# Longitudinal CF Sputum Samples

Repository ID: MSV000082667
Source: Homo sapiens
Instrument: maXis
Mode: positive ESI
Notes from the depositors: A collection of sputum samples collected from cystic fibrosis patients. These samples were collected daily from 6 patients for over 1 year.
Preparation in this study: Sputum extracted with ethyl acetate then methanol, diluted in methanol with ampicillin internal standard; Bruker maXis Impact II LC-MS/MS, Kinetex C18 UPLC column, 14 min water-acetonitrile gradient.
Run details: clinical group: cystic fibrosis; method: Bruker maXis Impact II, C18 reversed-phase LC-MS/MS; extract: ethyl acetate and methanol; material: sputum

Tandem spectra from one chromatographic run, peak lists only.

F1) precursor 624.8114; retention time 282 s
**main peaks** 247.1111
**other peaks** 248.1136 185.1638 622.0258 215.1391 527.2531 570.3292 159.0915 214.1623 414.1848 285.1328 529.2092 186.1673 624.8123 86.0962 213.1604

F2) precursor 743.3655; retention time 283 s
**main peaks** 743.3621 246.0909
**other peaks** 564.3171 333.1232 104.0527 579.2623 677.3289 189.0905 734.8641 417.2461 235.1051 448.2220 435.1697 734.3553 480.1885 463.1629 288.2031 551.2613 452.1947 247.0948 565.3197 659.4081 315.1120 620.8318 462.1843 316.1140 733.8544 722.9371

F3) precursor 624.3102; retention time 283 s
**main peaks** 247.1095
**other peaks** 185.1657 248.1179 622.0250 186.1692 213.1636 157.1311 86.0939 624.3087 201.1196 285.1316 397.2689 426.2416 263.1414 622.3524 456.2486 249.1096 398.2125 261.1503 187.1464 615.2902 250.1094

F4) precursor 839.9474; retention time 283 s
**main peaks** 839.9458 539.2844 540.2785 440.2159 381.1724 756.9052 511.2863 796.8801 830.9392 216.0977 347.1528
**other peaks** 412.2171 831.4341 494.2648 706.3785 830.4439 570.8163 202.0812 583.8176 838.4135 495.2631 349.1466 706.8862 571.3152 649.8509 761.9073 836.4790 757.3964

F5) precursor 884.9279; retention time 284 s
**main peaks** 884.9290 363.1493
**other peaks** 349.1499 434.1863 448.2169 832.4039 832.9080 797.3911 258.1062 177.0873 876.4199 833.4049 796.8875 120.0801 229.1530 790.3793 797.8876 350.1543 449.2204 876.9299 202.0797 882.4622 703.8576 435.1926 703.3824 703.3558 844.1174 704.3660

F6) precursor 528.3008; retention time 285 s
**main peaks** 205.0828 425.2389 173.1294 169.1304 201.1228 426.2398 510.3257 197.1273 229.1181
**other peaks** 342.1967 129.0947 227.1709 187.0706 230.1234 101.0721 397.2434 328.1789 459.2172 206.0845 213.1503 411.2212 492.3131 170.0533 296.1879 180.0999 159.0879 245.1780 86.0972

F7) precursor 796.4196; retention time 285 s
**main peaks** 796.4138 346.1212 136.0760 657.3411 713.8742
**other peaks** 229.1526 664.3589 243.1305 459.2133 572.2872 563.3144 792.6339 601.8202 787.9017 714.3771 355.6808 689.5558 580.7832 793.4379 702.3932 794.0767 541.3339 754.3354 794.8790 506.5462 703.1505 700.3328 226.1255

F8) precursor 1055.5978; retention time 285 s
**main peaks** 1055.5990 738.4400 851.5273 852.5363
**other peaks** 425.2374 966.5481 856.4807 651.4016 720.4344 855.4689 625.3645 833.5134 834.5159 739.4403 607.3418 1038.6163 660.3636 853.5358 1049.7887 510.3364 518.2953 740.4357 215.1572 738.5258 760.4299 710.4442 794.3986 191.0097

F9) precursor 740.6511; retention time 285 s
**main peaks** 120.0805 229.1546 722.9435 676.8845 333.1130 724.8292 659.4053 731.3032 737.1479 143.0748 426.7141 734.6270 679.3468 735.9376 201.1200 626.7709 215.1353 671.7742 701.3752 662.3553 689.0262 722.7022 129.1069 582.2961 592.9899 416.7065 185.1673 215.1093

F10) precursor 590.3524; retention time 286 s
**main peaks** 342.2007 229.1170 325.1858 442.2667 212.1030 201.1228 441.2691 86.0982 443.2710
**other peaks** 425.2390 298.1748 509.2856 343.2019 341.2199 228.1336 120.0788 297.1858 231.1723 329.1851 136.0754 230.1170 492.2411 229.1524 185.0909 345.2106 440.2837 510.2694 321.1649

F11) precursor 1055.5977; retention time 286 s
**main peaks** 1055.5991 852.5236
**other peaks** 720.4366 851.5174 855.4886 922.0033 833.5130 204.0880 856.4956 738.4393 538.3151 966.5443 631.3596 890.7329 524.2981 519.2861 229.1566 625.3677 242.1471 1052.5676 397.2585 862.1410 510.3393 748.9155 694.2950 397.2302 721.4570 417.7225

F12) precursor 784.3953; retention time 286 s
**main peaks** 784.4011 624.8251 739.8680 657.3493 625.3179 740.3765
**other peaks** 657.8607 253.1209 120.0814 782.4996 448.2243 318.1749 187.0664 781.7368 273.1607 276.1188 426.7259 101.0744 781.6825 616.3431 235.1033 706.3273 738.5767 625.8245 599.3476 216.0992 207.1113 279.0936

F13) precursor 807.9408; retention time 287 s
**main peaks** 229.1545
**other peaks** 694.3667 807.9354 230.1551 644.3368 328.2277 693.8690 805.3696 694.8615 679.8540 805.4166

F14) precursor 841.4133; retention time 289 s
**main peaks** 841.4099 349.1517 276.1283
**other peaks** 347.1554 331.1388 120.0814 703.8518 832.9156 202.0804 448.2217 695.3480 616.3366 431.1903 797.3889 201.0859 344.1671 677.2934 542.2234 495.2422 562.2626 839.3994 654.8438 839.4507 417.7160 477.2332 229.1156 648.3345 704.3601

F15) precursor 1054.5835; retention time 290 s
**main peaks** 1054.5815 760.4246 923.4821 761.4222 631.3752 924.4915
**other peaks** 518.2982 419.2296 647.3345 778.4379 632.3846 413.2411 420.2333 824.4117 732.4269 633.3856 490.3007 348.1868 406.1922 532.3247 636.3633 661.3477 707.4177 762.4426 407.2024 648.3438 129.1010 810.3984

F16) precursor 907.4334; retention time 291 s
**main peaks** 682.3519 907.4299 425.2759
**other peaks** 583.2900 229.1602 862.4260 904.4645 898.4343 786.6620 835.4167 731.6849 683.3408 753.0540 838.3910 793.0800 904.9404 102.0569 720.1266 770.3730 617.3546 903.9248 855.3490 905.7125 276.1102 688.3985 535.2961 861.6576 599.6866

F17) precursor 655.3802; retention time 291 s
**main peaks** 442.2649 359.1731 472.2612 246.0910 571.3234 229.1540 212.1034 458.2410 444.2586 509.2724 325.1847 543.3297 228.1335 622.3579 473.2603 440.2915
**other peaks** 341.2169 360.1752 554.2980 572.3311 243.1328 443.2716 227.1713 150.0572 542.2428 326.2434 86.0979 425.2350

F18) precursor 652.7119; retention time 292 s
**main peaks** 571.3262 229.1539 359.1731 442.2671 372.1572 472.2627 246.0890 212.1013 458.2409 572.3295 136.0757 243.1167 86.0971
**other peaks** 360.1755 227.1734 341.2136 554.3043 622.3632 443.2762 328.1809 231.1654 425.2401 258.1422 485.2422 473.2661 280.1639 406.1969 261.1431

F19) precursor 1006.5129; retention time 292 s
**main peaks** 1006.5076 1004.4970
**other peaks** 1002.5386 943.9878 120.0840 431.1718 964.4117 923.4868 229.1582 775.4183 990.4363 798.4352 872.8812 998.1368 1003.5142 873.9272 994.0452 848.4034 117.0906 983.5600 889.4089 342.1673 971.1844 467.2547 447.2249 885.1830 968.7135 902.1575

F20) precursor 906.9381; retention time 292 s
**main peaks** 906.9305
**other peaks** 347.1576 276.1228 862.9174 462.1793 862.4105 784.3839 258.1010 229.1500 338.1651 219.0957 578.3509 905.3903 904.9271 329.1625 200.1368 799.4511 248.0869 880.1453 769.3861 904.4587 129.1040 903.4177 482.8254 859.7953 898.9232 903.7543 854.3909

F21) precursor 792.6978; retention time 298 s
**main peaks** 605.5459 606.5524 560.3060 792.6966
**other peaks** 229.1572 607.5513 641.0286 138.9146 624.3317 666.6082 502.9586 790.0735 485.7909 86.0984 561.3072 580.2947 101.0685 746.6924 603.0246 603.6821 352.2833 690.5624 263.1412 364.1801 709.0287 734.3464 186.0921 579.9961

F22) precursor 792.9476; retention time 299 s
**main peaks** 605.5486 606.5560
**other peaks** 560.3072 560.8136 541.9860 640.3845 229.1526 84.0456 607.5458 790.9238 580.6643 554.7719 684.4033 186.0931 789.5136 706.9846 579.9999 641.3677 561.8666 402.2607 638.5477 598.3607 743.1574 621.1187 570.9081 341.2513 438.2213 698.4048

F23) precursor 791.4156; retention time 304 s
**main peaks** 605.5494 606.5507 791.4161
**other peaks** 129.1022 789.7679 761.9022 769.8735 604.5297 657.3726 120.0795 602.3337 203.1022 658.3705 722.6505 296.2469 159.0919 767.6716 743.3562 674.3578 789.2453 603.7971 784.9235 701.3883 711.3712 430.2276 383.2266 508.9071 302.1559

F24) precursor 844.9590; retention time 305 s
**main peaks** 844.9560 843.3987 614.3248 346.1936 728.9004 173.1253 616.3240 501.2279 663.8550 217.1334 835.9460 233.1063 229.1192 786.4101 727.4000 729.9083 729.4062 484.7686 663.3596 818.8133 245.1344 475.2207 774.0602 228.1327 459.2837
**other peaks** 546.3199 147.1089 166.0854

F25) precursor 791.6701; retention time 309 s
**main peaks** 605.5501 606.5537
**other peaks** 603.5223 607.5438 791.6674 663.6978 184.0717 120.1025 790.0579 215.1398 604.5264 243.1257 166.0860 263.1381 711.8870 414.2955 785.1323 286.1431 520.2955 539.2418 555.2672 295.1353 649.9841 674.8339 779.4349 518.2173 748.8250 374.7166

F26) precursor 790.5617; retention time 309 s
**main peaks** 605.5493 606.5507
**other peaks** 603.5353 215.1385 352.2762 339.2890 758.6674 120.0784 587.0984 788.7157 466.3066 741.4781 530.2599 437.2240 786.4316 676.9042 674.0710 164.0115 788.6106 125.0036 772.2277 781.3818 341.1517 443.2276 604.5338 704.3778 458.7339 697.4067

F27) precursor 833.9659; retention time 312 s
**main peaks** 833.9637 450.2402 322.1432 519.2119
**other peaks** 563.3250 662.3907 262.1139 775.4701 258.1103 700.3588 586.3103 779.3762 785.6360 704.3688 588.3068 546.3267 805.4093 776.4920 458.2453 703.4230 692.3573 728.3925 832.4045 832.0693 312.1655 673.3669 799.1795 808.6736

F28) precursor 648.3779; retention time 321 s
**main peaks** 229.1532
**other peaks** 315.1605 598.3515 120.0822 527.2820 357.1732 230.1524 522.3030 287.1673 515.2734 217.1371 611.1117 129.1044 640.3704 617.8132 209.1368 577.3184 195.0457 510.2408 606.5451 376.2145 645.8369 189.0824 121.0893 613.3531 645.0217 533.3359 217.0597

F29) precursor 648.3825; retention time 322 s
**main peaks** 229.1526 428.2494
**other peaks** 485.2724 120.0793 315.1650 110.0714 470.2535 598.3554 640.3636 357.1701 287.1693 215.1402 316.1657 500.0505 230.1581 643.8574 623.3556 523.9080 586.9361 580.3415 570.3729 598.5341 621.3140 586.3364 586.5280 645.6580 443.2265 242.1973

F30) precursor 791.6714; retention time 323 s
**main peaks** 605.5504 606.5518
**other peaks** 603.5270 607.5551 604.5371 791.6695 687.3618 429.7517

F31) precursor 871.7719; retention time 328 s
**main peaks** 871.7704 373.1900
**other peaks** 260.1062 175.0859 660.3554 143.1146 345.2073 777.9288 123.0432 229.1589 800.6594 834.7334 820.2009 215.1380 200.1381 813.4659 592.2849 863.4338 867.5389 657.0184 127.0936 299.1192 746.8839 361.1746 866.0217 831.4071 389.1041 698.5369

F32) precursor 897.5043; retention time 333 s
**main peaks** 897.5112 816.9630 689.4036 817.9789 576.3188
**other peaks** 767.9240 895.9717 788.4866 892.4573 215.1304 894.4845 895.3021 780.3731 842.1398 574.2844 892.2262 817.4781 789.4880 893.4467 471.2229 224.1019 895.2335 875.4265 853.4883 751.1509 204.0955 260.1618 485.2166

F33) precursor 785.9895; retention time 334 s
**main peaks** 605.5457 785.9908 120.0846 603.5306
**other peaks** 184.0746 604.5455 648.4020 237.1261 407.2235 484.2721 663.5519 708.9080 216.0956 397.2855 495.2504 761.4869 166.0903 691.4065 712.7175 601.5323 718.6224 242.1470 199.1760 783.4383 539.2398 668.8691 712.4197 273.1126

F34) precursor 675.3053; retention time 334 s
**main peaks** 184.0739
**other peaks** 159.0911 530.7692 253.1180 467.9754 373.1899 606.2836 187.1028 207.1289 663.0541 185.0756 622.2742 213.1125 639.1848 602.8369 420.2720 638.3444 261.1549 334.1684 162.9978 561.3278 567.2374 487.9797 503.3633 604.7468 284.1198 187.0893 356.2286

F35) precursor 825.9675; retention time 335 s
**main peaks** 434.2401 825.9672 547.3276 646.3961 306.1451 519.2137 759.4770 390.1770 435.2452 760.4756
**other peaks** 262.1183 647.3947 129.1026 234.1221 666.2880 548.3235 779.3723 235.1200 780.3974 817.9495 648.3972 667.2775 738.9234 391.1743 695.9057 227.1132 373.1562 767.4340

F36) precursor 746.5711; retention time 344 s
**main peaks** 605.5507 606.5546 184.0722
**other peaks** 743.4315 603.5305 607.5594 715.2040 697.4884 182.0802 604.5363 743.3907 630.3372 710.7056 610.3187 203.1073 626.3080 471.2143 743.8971 125.1316 469.2777 482.3242 253.1597 381.2185 120.0819 444.2215 580.0673 609.8041 656.3777

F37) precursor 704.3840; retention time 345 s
**main peaks** 184.0724
**other peaks** 339.2943 704.3891 364.2601 120.0815 337.2799 562.5165 295.1680 340.2916 272.1316 482.7262 475.7306 702.5376 413.0641 500.9271 293.1191

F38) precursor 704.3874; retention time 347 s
**main peaks** 184.0724 704.3908
**other peaks** 339.2866 364.2618 340.2926 185.0700 693.5535 702.5658 365.2753 701.5511 659.3010 186.0833 622.9625 661.9235 540.2380 685.7308 218.1443 409.1765 700.8843 483.7191 203.0895 231.1566 348.1746 265.2519 588.6901 102.0559 279.2683 288.0173

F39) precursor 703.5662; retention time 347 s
**main peaks** 184.0733 185.0762 339.2873
**other peaks** 159.0884 475.2615 700.6521 171.1109 360.6850 569.7227 520.6912 186.0763 606.3339 510.8306 239.1017 561.5316 265.9706 678.6113 281.1379 659.0710 378.1270 540.7595 385.7094 435.8257 639.9098 540.8915 449.6693 451.2070 176.1196

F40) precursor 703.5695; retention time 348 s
**main peaks** 184.0731 339.2866
**other peaks** 703.5623 364.2605 340.2925 701.3685 688.2015 337.2713 604.6111 559.5010 169.0571 671.3407 165.0536 630.6561 398.2030

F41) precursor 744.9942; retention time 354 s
**main peaks** 605.5483 606.5546 184.0700 603.5370 743.4066
**other peaks** 604.5320 738.6308 743.1551 341.3061 339.2888 607.5499 280.6988 111.0702 621.8581 738.3888 634.6166 739.4109 435.1826 501.2284 664.3979 182.0820 664.0459 742.6531 133.0646 204.0894 741.1390 742.5989 197.1201

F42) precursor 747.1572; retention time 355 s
**main peaks** 605.5513 606.5499
**other peaks** 184.0763 603.5275 607.5512 86.0971 182.0820 604.5377 744.9966 743.6602 283.1324 745.4053 543.2921 339.2896 204.0874 136.0706 681.3254 745.3485 632.4221 201.1203 738.6652 430.7134 500.3033 513.1409 211.1361 744.5608 226.1309 281.1171

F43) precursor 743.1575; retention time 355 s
**main peaks** 605.5479 603.5356 184.0739
**other peaks** 606.5590 120.0784 258.1422 740.6418 739.2111 249.1623 743.1541 186.0898 563.6610 136.0726 525.2807 316.9006 557.2399 596.0413 556.3173 604.5319 589.2974 348.1808 484.7666 623.0984 708.3661 233.0959 740.8876 206.1187 288.2567

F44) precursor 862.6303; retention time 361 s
**main peaks** 520.5095 844.6004 605.5485
**other peaks** 845.6144 604.5391 603.5290 521.5168 860.8386 606.5642 540.5364 104.0491 846.6089 731.2761 205.1223 846.4421 758.8079 313.2770 189.1621 503.5083 637.8288 785.1580 822.9776 504.3017 716.4030 860.1898 593.3481 709.4755 727.3983

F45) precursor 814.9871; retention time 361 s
**main peaks** 184.0721
**other peaks** 207.9999 274.0888 812.5388 629.5415 366.1360 630.5507 204.0850 185.0764 631.5633 811.6953 264.2667 657.2299 237.1217 812.6208 588.8692 201.1230 630.6142 496.2813 169.0689 779.4181 627.5530 178.0856 326.1663 493.2598 689.8613 183.0323 812.4622

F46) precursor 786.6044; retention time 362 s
**main peaks** 605.5486 603.5359 184.0727
**other peaks** 606.5510 604.5370 786.5961 352.2923

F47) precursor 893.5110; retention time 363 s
**main peaks** 229.1528 585.3186 548.5342
**other peaks** 230.1539 868.5062 792.9360 856.5045 630.5684 872.6580 583.3565 629.5615 357.1834 277.1504 549.5445 527.2808 635.3379 227.1867 691.9034 623.3392 521.2958 366.1442 247.1482 342.2421 529.2942 703.3590 827.8751 397.2413 631.5672

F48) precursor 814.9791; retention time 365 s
**main peaks** 184.0722
**other peaks** 631.5672 437.1847 207.9996 812.5415 292.1013 274.0894 204.0836 629.5531 366.1314 811.6885 605.5500 812.6691 438.1889 628.5325 630.6163 326.1417 632.5759 223.0934 185.0733 339.2898 638.5076 141.1318 231.0157 107.0822 630.5400 205.1022 453.1881

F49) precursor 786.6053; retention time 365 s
**main peaks** 605.5502 184.0738
**other peaks** 603.5356 606.5529 604.5444 437.1945 786.6008

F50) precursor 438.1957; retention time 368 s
**main peaks** 438.1927
**other peaks** 303.1226 161.9679 198.9747 188.1547 136.9261 216.9303 190.9581 213.9791 266.2832 119.0858 278.0753 130.0616 283.2264 286.1525 173.0082 293.7699 225.0492 186.9414 235.1273 81.0670 204.0770 161.0112 380.2127 111.0798 224.9083 311.2872 420.2943

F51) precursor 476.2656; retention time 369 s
**main peaks** 119.0860 135.0796
**other peaks** 337.2678 133.0638 95.0837 109.0998 105.0689 335.2576 149.1306 137.1340 337.2141 117.0666 97.0634 120.0868 109.0637 137.0972 135.1614 147.1191 129.0537 127.0368 124.0162 208.1695 342.1836 135.1133 444.8068 279.1358 285.1262 398.7626
